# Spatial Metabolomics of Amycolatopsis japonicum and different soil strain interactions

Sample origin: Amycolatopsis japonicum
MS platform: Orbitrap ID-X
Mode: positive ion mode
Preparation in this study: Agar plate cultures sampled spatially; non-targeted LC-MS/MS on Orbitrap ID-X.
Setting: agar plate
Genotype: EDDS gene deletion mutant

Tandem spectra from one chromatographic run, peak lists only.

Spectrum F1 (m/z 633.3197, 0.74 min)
610.378=6|443.080=5|276.872=30|274.874=8|260.897=22|258.899=20|242.925=8|225.023=7|208.884=14|207.051=8|195.959=5|193.034=6|192.910=21|190.912=22|144.001=5|128.070=9|124.922=72|122.924=100

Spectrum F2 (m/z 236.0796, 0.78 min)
236.080=34|192.090=8|177.067=13|176.058=3|162.043=100|149.011=71|133.017=2

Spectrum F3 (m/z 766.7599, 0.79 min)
616.866=13|608.904=15|425.853=13|421.001=16|409.876=15|261.928=12|252.016=21|245.953=13|236.986=14|234.988=100|226.868=92|222.989=13|219.015=29|214.850=13|212.852=74|210.894=42|197.032=14|196.878=43|165.967=19|122.924=28|114.893=12|112.896=17

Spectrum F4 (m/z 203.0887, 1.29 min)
203.089=22|86.096=100|69.069=16

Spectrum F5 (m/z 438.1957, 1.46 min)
438.196=31|358.186=3|291.100=3|268.127=15|265.928=2|233.044=3|223.105=13|222.121=100|213.793=3|211.069=27|134.097=3|127.921=3|84.080=4|70.065=5

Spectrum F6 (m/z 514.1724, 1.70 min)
427.163=12|385.129=4|303.064=4|300.101=2|285.053=7|259.074=18|258.068=2|242.071=5|241.063=32|240.055=100|229.027=2|217.027=4|215.048=5|213.008=1|204.019=2|200.037=3|199.029=4|186.008=16|181.018=3|176.972=2|169.018=1|158.014=2

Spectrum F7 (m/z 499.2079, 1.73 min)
499.208=23|439.189=3|411.193=7|287.092=28|269.082=46|261.112=7|261.084=2|243.102=100|243.073=3|225.091=91|225.070=1|213.123=4|187.107=3|108.882=2|84.080=3|70.065=3

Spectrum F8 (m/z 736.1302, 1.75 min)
542.077=4|524.067=11|444.099=3|428.044=51|427.944=2|348.076=16|330.064=1|232.087=17|136.064=100|97.030=7

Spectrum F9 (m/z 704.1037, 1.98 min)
665.807=1|543.073=1|525.071=4|524.067=2|445.100=2|429.047=27|428.044=23|349.079=8|348.076=8|331.072=1|299.104=3|298.098=1|233.089=9|232.087=11|137.067=28|136.064=100|98.033=5|97.030=16

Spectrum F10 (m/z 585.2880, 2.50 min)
437.106=1|429.199=28|411.188=2|369.174=1|332.145=6|314.135=3|217.118=100|217.094=2|213.087=20|199.107=5|185.092=7|141.103=1|129.102=4|116.069=1|84.080=1

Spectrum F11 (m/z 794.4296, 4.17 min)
758.194=6|552.304=100|366.088=6|324.156=40|229.155=24|198.194=6|175.163=5|161.894=5|135.107=5|123.900=4|86.096=3

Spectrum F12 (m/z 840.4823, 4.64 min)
840.485=26|626.351=5|608.345=4|512.310=5|495.254=4|442.267=11|424.257=14|414.271=8|399.224=62|396.262=6|381.210=4|329.182=6|311.171=14|302.173=9|284.162=4|254.150=7|215.139=100|211.181=5|185.092=6|171.113=5|157.097=4|143.117=7

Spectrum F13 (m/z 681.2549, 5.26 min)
225.071=18|213.125=100|185.093=7|116.071=11

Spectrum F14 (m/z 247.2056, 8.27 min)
247.208=59|159.118=16|147.117=24|145.102=24|135.118=35|133.102=32|131.086=22|121.102=60|119.086=27|109.102=36|109.065=30|107.086=67|105.070=33|95.086=81|95.050=19|93.070=100|91.055=40|81.070=87|79.054=63|69.070=19|67.054=59|55.054=34

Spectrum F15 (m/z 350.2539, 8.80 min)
171.120=77|144.120=5|143.089=49|135.084=18|133.104=100|115.093=15|109.031=19|105.073=46|91.021=6|87.062=5

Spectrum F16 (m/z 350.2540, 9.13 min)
218.158=5|171.120=78|156.120=9|151.115=3|143.089=46|135.083=22|133.104=100|128.089=3|121.068=6|115.094=16|109.031=19|107.052=5|105.073=43|93.037=3|91.021=6|87.062=8|75.026=4

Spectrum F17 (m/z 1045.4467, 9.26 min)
520.748=4|387.273=5|369.263=6|335.073=100|261.036=39|229.286=2|216.170=3|173.021=26|163.060=5|133.969=2|133.170=2|127.039=3|109.028=3

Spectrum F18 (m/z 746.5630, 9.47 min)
746.571=8|547.342=20|520.575=5|177.115=14|177.098=5|133.088=68|89.061=100|87.045=13

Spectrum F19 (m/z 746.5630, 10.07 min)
746.574=5|741.403=2|607.942=2|547.345=27|353.222=2|221.143=7|177.116=16|175.099=3|175.083=2|133.089=70|131.072=4|89.061=100|87.046=14

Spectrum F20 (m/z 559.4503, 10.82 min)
374.235=21|373.232=25|372.230=8|371.228=2|329.207=2|286.182=2|285.181=2|222.141=1|221.138=1|179.117=4|178.115=5|177.111=8|136.093=3|135.090=16|134.089=25|133.085=49|92.067=2|91.063=14|90.062=29|89.059=100|87.043=5|73.064=1

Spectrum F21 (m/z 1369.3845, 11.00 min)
430.088=14|429.088=29|415.037=7|371.100=20|360.028=19|359.028=53|356.070=34|355.069=100|344.975=7|341.018=20|300.062=10|299.062=46|286.010=11|285.010=48|281.051=24|268.978=15|239.094=7|225.043=14|223.063=8|221.084=11|167.055=8|149.044=22

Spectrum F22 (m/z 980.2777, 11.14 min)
503.108=22|429.088=57|418.995=9|415.036=25|359.028=67|355.069=71|344.976=19|342.996=5|341.018=28|324.987=6|299.062=100|295.103=10|285.010=20|283.030=4|281.051=50|268.979=9|239.095=40|227.022=9|225.043=36|221.084=53|167.055=14|149.045=49

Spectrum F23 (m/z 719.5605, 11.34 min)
518.588=2|506.325=18|505.322=19|504.320=5|322.807=2|290.809=2|179.120=5|178.119=7|177.115=9|136.096=2|135.093=11|134.091=27|133.088=62|131.072=4|91.065=8|90.064=29|89.061=100|88.048=3|87.045=10

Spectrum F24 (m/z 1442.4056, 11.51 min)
1374.323=7|445.119=8|429.088=37|415.036=7|371.100=20|359.027=58|355.069=100|344.976=8|341.017=22|324.986=6|303.020=5|299.062=44|285.010=46|283.031=5|281.051=21|268.978=17|239.095=7|225.043=14|223.063=6|221.084=10|167.055=6|149.045=21

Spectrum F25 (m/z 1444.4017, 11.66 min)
430.089=15|429.088=31|371.100=21|361.026=12|360.028=20|359.028=59|357.067=21|356.070=36|355.069=100|344.976=8|341.018=20|300.062=15|299.062=48|286.010=12|285.010=47|281.051=24|268.978=16|239.094=9|225.043=16|223.064=9|221.085=12|149.045=26

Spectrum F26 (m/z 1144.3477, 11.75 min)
577.042=4|445.121=9|429.089=31|415.035=6|373.079=4|371.100=24|359.028=49|355.069=100|344.974=7|342.995=5|341.018=17|324.988=4|299.062=35|285.010=44|281.052=17|268.978=14|227.022=5|225.043=9|223.063=8|221.085=4|167.055=6|149.044=15

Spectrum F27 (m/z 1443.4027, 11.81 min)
431.088=9|430.090=15|429.089=34|372.102=10|371.101=21|361.026=13|360.028=19|359.028=61|357.068=22|356.070=35|355.069=100|341.018=20|300.062=12|299.062=48|286.010=14|285.010=51|281.051=25|268.978=19|239.095=9|225.043=18|221.084=12|149.044=26

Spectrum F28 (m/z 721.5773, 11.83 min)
603.432=1|397.940=1|397.281=100|397.218=3|397.188=3|347.297=7|265.850=1|253.900=1

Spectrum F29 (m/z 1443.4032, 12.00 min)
445.121=8|430.089=14|429.089=35|415.037=7|372.102=8|371.101=19|360.028=17|359.028=57|356.070=29|355.070=100|341.018=21|300.063=10|299.062=42|286.011=12|285.010=46|281.052=21|268.978=16|239.095=9|225.043=16|223.064=7|221.085=12|149.045=22

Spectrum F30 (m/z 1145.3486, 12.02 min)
446.122=5|430.090=19|429.088=29|372.101=11|371.101=26|360.027=20|359.029=49|356.070=50|355.070=100|341.017=17|300.062=17|299.062=46|286.010=13|285.010=41|281.052=24|268.979=17|227.024=5|225.043=9|223.064=8|221.084=5|167.055=5|149.044=20

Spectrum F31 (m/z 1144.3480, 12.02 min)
789.605=3|445.121=8|429.089=32|415.033=7|373.078=5|371.100=30|359.028=56|355.069=100|344.977=4|341.018=19|324.985=4|299.062=39|285.010=41|281.051=20|268.978=12|239.094=3|227.023=3|225.043=13|223.064=9|221.083=4|167.054=5|149.045=15

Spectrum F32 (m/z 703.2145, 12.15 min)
504.318=15|503.315=14|430.096=3|372.107=3|371.108=3|360.033=3|359.034=5|356.077=11|355.075=9|300.067=3|299.068=5|285.015=4|223.067=4|221.142=3|178.118=3|177.115=12|134.091=11|133.088=57|131.072=2|90.064=10|89.061=100|87.045=10

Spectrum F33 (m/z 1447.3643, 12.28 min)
1447.356=100|432.088=3|431.087=4|430.091=3|429.089=4|371.101=3|361.026=6|360.028=6|359.028=6|358.068=4|357.068=12|356.070=9|355.070=14|301.060=4|300.063=4|299.062=8|287.009=3|286.010=4|285.010=8|281.052=4|221.084=3|149.044=5

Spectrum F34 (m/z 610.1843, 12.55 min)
610.182=2|489.054=2|418.994=7|415.036=6|400.984=4|373.080=3|371.100=2|355.069=100|344.975=5|310.310=2|303.020=2|299.061=23|285.009=30|281.051=13|268.978=11|239.095=19|225.043=2|221.084=27|167.055=6|149.045=17|114.073=2|91.057=12

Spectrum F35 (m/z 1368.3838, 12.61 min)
445.120=7|429.089=34|415.036=7|373.080=4|371.101=20|359.028=55|355.070=100|344.978=5|341.018=20|324.987=5|299.062=43|285.010=44|283.030=6|281.052=20|268.979=13|239.095=8|227.022=6|225.043=12|223.064=8|221.084=10|167.055=6|149.045=17

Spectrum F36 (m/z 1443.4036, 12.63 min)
431.087=9|430.090=13|429.088=27|371.100=20|361.025=13|360.028=19|359.028=53|357.067=21|356.070=37|355.069=100|342.017=8|341.018=20|300.062=13|299.062=50|286.011=11|285.010=61|281.051=22|268.978=18|225.043=18|221.084=12|167.055=9|149.045=26

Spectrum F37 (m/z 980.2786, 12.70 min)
503.108=20|429.089=58|418.995=9|415.037=28|359.028=72|355.070=73|344.976=19|342.997=4|341.018=28|324.987=5|299.062=100|295.104=9|285.010=24|283.031=5|281.052=50|268.979=8|239.095=39|227.022=11|225.043=37|221.085=54|167.056=16|149.045=49

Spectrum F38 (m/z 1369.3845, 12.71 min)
445.119=7|430.090=15|429.088=28|372.101=7|371.101=21|360.028=19|359.028=52|356.070=35|355.069=100|342.019=7|341.018=21|300.063=13|299.062=42|286.011=12|285.010=50|281.051=21|268.978=18|239.095=7|225.043=16|223.064=8|221.085=9|149.045=22

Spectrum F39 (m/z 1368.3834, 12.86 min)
445.120=8|429.089=35|415.037=8|373.079=4|371.101=23|359.028=53|355.070=100|344.977=5|341.018=22|324.987=6|299.062=43|285.010=48|283.031=5|281.051=22|268.979=17|239.095=6|227.022=6|225.043=15|223.064=7|221.085=11|167.055=6|149.045=21

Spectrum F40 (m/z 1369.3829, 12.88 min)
430.089=12|429.088=28|371.101=20|361.026=13|360.028=20|359.028=56|357.067=23|356.070=37|355.069=100|341.017=17|301.060=9|300.063=13|299.062=46|286.011=12|285.010=48|281.051=27|268.978=16|225.043=16|223.064=9|221.084=10|167.055=9|149.045=26

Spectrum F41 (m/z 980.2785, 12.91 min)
503.108=25|429.089=59|418.996=9|415.037=27|369.121=4|359.029=67|355.070=76|344.977=19|341.018=27|324.988=6|299.062=100|295.104=11|285.010=25|283.031=5|281.052=52|268.979=8|239.095=41|227.023=10|225.043=36|221.085=53|167.056=18|149.045=49

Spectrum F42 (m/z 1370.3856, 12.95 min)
431.086=16|430.089=22|429.089=29|372.102=14|371.100=21|361.026=19|360.028=32|359.028=58|357.068=39|356.070=55|355.069=100|341.018=24|301.060=14|300.062=21|299.062=55|287.007=14|286.010=22|285.010=55|281.051=25|268.978=15|225.043=21|149.044=35

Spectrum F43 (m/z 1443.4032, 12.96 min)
431.086=10|430.089=15|429.088=30|371.100=19|361.026=13|360.028=17|359.028=57|357.067=22|356.069=36|355.069=100|341.017=22|300.062=14|299.062=50|286.010=12|285.009=56|281.051=25|268.977=19|239.095=9|225.043=17|221.084=12|167.055=8|149.044=28

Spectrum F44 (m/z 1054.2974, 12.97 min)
503.109=11|429.089=28|418.995=8|415.038=19|373.082=5|359.029=41|355.118=5|355.070=100|344.976=18|341.019=18|299.062=75|295.105=6|285.010=25|283.030=5|281.052=34|268.979=8|239.095=36|227.023=11|225.043=34|221.085=48|167.055=15|149.045=34

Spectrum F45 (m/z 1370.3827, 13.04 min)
431.087=10|430.088=13|429.088=31|371.100=21|361.026=12|360.028=20|359.027=53|357.067=26|356.070=36|355.069=100|341.017=23|301.060=9|300.062=14|299.062=48|286.010=14|285.010=54|281.051=23|268.978=18|225.043=16|223.063=9|221.084=10|149.044=25

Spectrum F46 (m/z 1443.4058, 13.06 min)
430.088=11|429.088=30|372.101=8|371.100=21|360.028=19|359.027=58|356.070=33|355.069=100|344.975=7|341.017=22|300.062=12|299.062=49|286.010=12|285.009=51|281.051=22|268.978=17|239.095=8|227.022=7|225.043=16|223.064=8|221.084=12|149.044=23

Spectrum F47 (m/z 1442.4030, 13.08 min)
503.108=4|445.119=9|429.088=33|415.036=6|371.100=21|359.028=49|355.069=100|344.976=5|342.996=4|341.017=18|324.986=5|299.062=40|285.010=42|281.051=23|268.978=14|239.095=6|227.022=4|225.043=14|223.063=5|221.085=9|167.055=4|149.045=17

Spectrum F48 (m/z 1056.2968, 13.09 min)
431.088=18|430.090=16|429.089=29|415.037=19|361.027=18|360.029=20|359.029=47|357.068=43|356.071=45|355.070=100|344.978=17|301.060=28|300.063=27|299.062=88|285.011=30|281.052=45|239.096=44|225.043=39|222.085=23|221.085=67|167.056=19|149.045=59

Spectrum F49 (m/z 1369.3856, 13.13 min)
663.451=16|495.264=17|431.087=11|430.088=13|429.088=29|371.100=22|361.025=14|360.028=22|359.027=64|357.067=27|356.069=39|355.069=100|341.017=20|300.062=15|299.061=50|286.010=14|285.009=55|281.051=29|268.978=20|225.043=19|221.084=11|149.044=29

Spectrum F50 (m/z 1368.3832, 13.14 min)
445.120=6|429.088=33|415.036=7|373.080=5|371.100=21|359.028=55|355.069=100|344.975=7|341.017=21|324.986=5|299.062=41|285.010=43|283.030=5|281.051=22|268.978=15|239.094=7|227.022=5|225.043=13|223.063=7|221.084=9|167.055=5|149.044=20

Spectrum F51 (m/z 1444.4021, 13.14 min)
431.087=16|430.089=23|429.088=33|371.100=19|361.026=23|360.028=31|359.028=57|357.067=39|356.070=59|355.069=100|341.017=22|301.060=17|300.063=21|299.062=55|287.007=16|286.010=22|285.010=57|281.051=28|268.978=21|225.043=20|221.084=18|149.044=33

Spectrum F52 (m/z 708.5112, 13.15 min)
708.510=4|663.465=43|663.328=1|663.266=1|607.401=52|607.286=2|607.230=1|551.338=64|551.233=2|551.186=2|495.274=100|495.189=3|495.149=2|495.103=1|439.211=34|439.138=1|383.147=9|327.084=1|89.061=1

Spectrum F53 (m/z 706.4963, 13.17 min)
663.465=34|607.401=48|607.287=1|551.338=56|551.187=2|495.274=100|495.189=3|495.148=2|439.211=37|383.147=8|327.083=1|133.088=1|89.061=2

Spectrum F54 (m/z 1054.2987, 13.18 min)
503.106=8|429.088=27|418.995=10|415.036=19|400.985=4|373.079=4|359.027=42|355.069=100|344.975=16|341.017=17|299.062=79|295.104=9|285.010=27|283.030=6|281.051=36|268.979=8|239.095=38|227.022=10|225.043=29|221.084=50|167.055=15|149.044=35

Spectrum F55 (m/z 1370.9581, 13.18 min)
708.509=18|663.452=100|607.390=65|551.328=65|495.265=88|439.203=24|429.088=7|383.140=6|371.100=5|361.026=5|360.028=7|359.028=16|357.068=6|356.070=10|355.069=20|300.063=6|299.062=16|285.010=11|268.978=4|239.095=4|167.055=4|149.045=4

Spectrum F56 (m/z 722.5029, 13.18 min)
663.465=5|607.397=5|551.335=6|495.274=12|439.218=4|398.285=51|397.282=48|348.303=4|327.207=68|283.179=4|239.152=7|229.110=3|177.115=17|133.088=65|127.049=3|118.854=3|89.061=100|87.045=4

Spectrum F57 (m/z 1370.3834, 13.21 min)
663.453=25|607.392=15|551.329=15|495.266=20|430.090=14|429.088=29|371.100=22|361.026=14|360.028=22|359.028=54|357.067=26|356.070=37|355.069=100|341.017=20|300.062=13|299.062=46|286.010=13|285.010=47|281.051=21|268.978=14|225.043=16|149.044=24

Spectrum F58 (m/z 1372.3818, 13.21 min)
664.455=83|663.452=80|608.394=57|607.390=64|552.331=49|551.327=63|496.268=49|495.265=90|439.203=26|431.086=25|429.088=29|361.025=39|360.028=29|359.027=54|357.067=65|356.069=59|355.069=100|299.062=45|286.010=25|285.010=59|281.051=30|149.044=40

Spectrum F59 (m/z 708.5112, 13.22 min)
708.510=5|663.465=38|607.402=49|607.287=1|607.230=1|551.339=59|551.233=2|551.187=1|495.274=100|495.189=4|495.149=3|439.211=35|383.148=8|327.084=1|89.061=1

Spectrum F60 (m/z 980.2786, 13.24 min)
503.107=22|429.088=58|418.995=8|415.036=26|400.985=4|359.028=72|355.069=75|344.976=18|341.018=26|324.987=6|299.062=100|295.103=9|285.010=24|283.031=6|281.051=51|268.978=8|239.095=39|227.022=11|225.043=36|221.084=50|167.055=16|149.045=46

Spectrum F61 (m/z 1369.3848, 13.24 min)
445.120=7|430.090=14|429.089=32|372.102=8|371.101=21|360.028=19|359.028=60|356.070=36|355.070=100|342.019=7|341.018=20|300.062=12|299.062=42|286.010=10|285.010=53|281.051=22|268.978=17|239.095=7|225.043=15|223.064=8|221.084=11|149.044=22

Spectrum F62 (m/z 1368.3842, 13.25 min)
445.119=6|429.088=31|415.036=8|371.101=22|359.028=57|355.069=100|344.976=6|342.997=4|341.018=22|324.986=6|299.062=43|285.010=44|283.031=4|281.051=19|268.978=15|239.095=6|227.022=4|225.043=14|223.064=7|221.084=10|167.055=6|149.045=18

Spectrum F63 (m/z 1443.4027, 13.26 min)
445.120=8|430.090=14|429.088=33|371.101=23|360.028=16|359.028=57|356.070=35|355.070=100|342.019=7|341.018=18|324.987=7|300.063=10|299.062=51|286.011=12|285.010=49|281.052=25|268.979=17|239.095=8|225.043=16|223.064=8|221.084=11|149.045=25
